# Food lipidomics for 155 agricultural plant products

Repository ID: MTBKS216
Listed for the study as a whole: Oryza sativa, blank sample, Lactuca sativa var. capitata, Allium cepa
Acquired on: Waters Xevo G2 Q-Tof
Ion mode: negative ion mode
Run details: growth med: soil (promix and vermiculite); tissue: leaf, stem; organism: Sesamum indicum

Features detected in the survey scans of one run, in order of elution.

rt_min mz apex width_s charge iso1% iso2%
2.01 718.418 2.4e2 2 - - -
2.02 227.791 2.3e2 2 - - -
2.02 169.877 1.5e2 2 - - -
2.02 144.879 3.4e2 2 - - -
2.03 255.822 5.4e2 2 - - -
2.03 116.926 3.1e2 2 - - -
2.03 142.883 3.1e2 1 - - -
2.03 182.839 1.8e2 3 - - -
2.03 785.478 1.9e2 3 - - -
2.04 107.025 2.8e2 1 - - -
2.04 199.805 2.8e2 2 - - -
2.04 148.052 2.0e2 5 - - -
2.04 478.307 1.6e2 3 - - -
2.04 341.051 1.1e2 2 - - -
2.04 663.419 3.0e2 2 - - -
2.04 742.431 1.8e2 4 - - -
2.05 255.818 5.4e2 3 - - -
2.05 713.409 3.5e2 3 - - -
2.05 134.898 2.3e2 2 - - -
2.05 338.118 7.2e2 3 - - -
2.05 659.409 5.6e2 3 1 40 -
2.06 713.423 3.5e2 2 - - -
2.06 159.976 2.7e2 2 - - -
2.06 411.275 2.7e2 3 - - -
2.06 725.425 2.1e2 2 - - -
2.06 109.038 4.5e2 3 - - -
2.06 162.841 1.6e2 2 - - -
2.07 718.433 4.7e2 6 - - -
2.07 725.405 2.1e2 3 - - -
2.07 649.397 1.9e2 2 - - -
2.07 106.040 1.5e2 2 - - -
2.07 762.459 1.5e2 4 - - -
2.07 810.490 5.9e2 3 - - -
2.07 762.444 1.5e2 3 - - -
2.08 744.445 6.4e2 3 - - -
2.08 655.199 3.7e2 3 - - -
2.08 615.214 2.3e2 3 - - -
2.08 200.859 2.3e2 2 - - -
2.09 676.137 6.6e2 2 - - -
2.10 730.402 2.4e2 2 - - -
2.10 656.217 2.0e2 2 - - -
2.10 144.881 1.6e2 2 - - -
2.10 522.291 1.5e2 2 - - -
2.10 719.435 1.2e2 4 - - -
2.10 219.848 4.8e2 3 - - -
2.10 713.398 3.8e2 1 - - -
2.10 223.839 1.8e2 2 - - -
2.10 222.829 1.4e2 2 - - -
2.10 584.174 1.3e2 2 - - -
2.10 199.804 4.4e2 2 - - -
2.10 655.213 3.0e2 3 - - -
2.10 162.839 2.6e2 2 - - -
2.11 842.488 5.3e2 2 - - -
2.11 111.009 3.3e2 3 - - -
2.11 618.383 2.3e2 3 - - -
2.11 471.291 4.2e2 2 - - -
2.11 559.221 1.7e2 2 - - -
2.11 137.040 1.5e2 2 - - -
2.12 411.277 6.7e2 3 - - -
2.12 142.885 5.8e2 1 - - -
2.12 578.283 4.4e2 2 - - -
2.12 616.218 3.6e2 2 - - -
2.12 195.813 6.8e2 9 - - -
2.12 116.929 2.0e2 2 - - -
2.12 674.405 7.1e2 2 - - -
2.12 195.810 6.6e2 2 - - -
2.12 928.504 3.5e2 2 - - -
2.12 843.496 1.8e2 4 - - -
2.13 299.204 2.2e2 2 - - -
2.13 136.052 1.6e2 4 - - -
2.13 688.414 1.4e2 2 - - -
2.13 810.493 1.2e2 2 - - -
2.13 663.432 1.1e2 3 - - -
2.13 851.508 3.5e2 2 - - -
2.13 657.225 3.1e2 2 - - -
2.13 239.238 2.7e2 2 - - -
2.14 686.398 5.3e2 2 - - -
2.14 680.127 2.2e2 2 - - -
2.14 675.407 2.1e2 2 - - -
2.14 865.495 1.6e2 1 - - -
2.14 636.182 1.4e2 3 - - -
2.14 745.452 2.4e2 3 - - -
2.14 657.403 2.2e2 2 - - -
2.14 867.491 1.8e2 3 - - -
2.14 123.054 1.7e2 4 - - -
2.15 821.494 2.1e2 3 - - -
2.15 805.516 5.9e2 3 - - -
2.15 806.508 3.9e2 3 - - -
2.16 1165.506 4.7e2 6 1 67 -
2.16 618.386 3.9e2 4 - - -
2.16 841.480 2.7e2 4 - - -
2.16 803.495 2.1e2 3 - - -
2.18 600.343 3.7e2 3 - - -
2.18 602.347 2.4e2 2 - - -
2.18 662.324 2.3e2 5 - - -
2.19 221.844 4.6e2 8 - - -
2.19 724.359 3.3e2 3 - - -
2.19 796.486 2.6e2 3 - - -
2.19 662.352 1.9e2 5 - - -
2.19 133.017 1.7e2 4 - - -
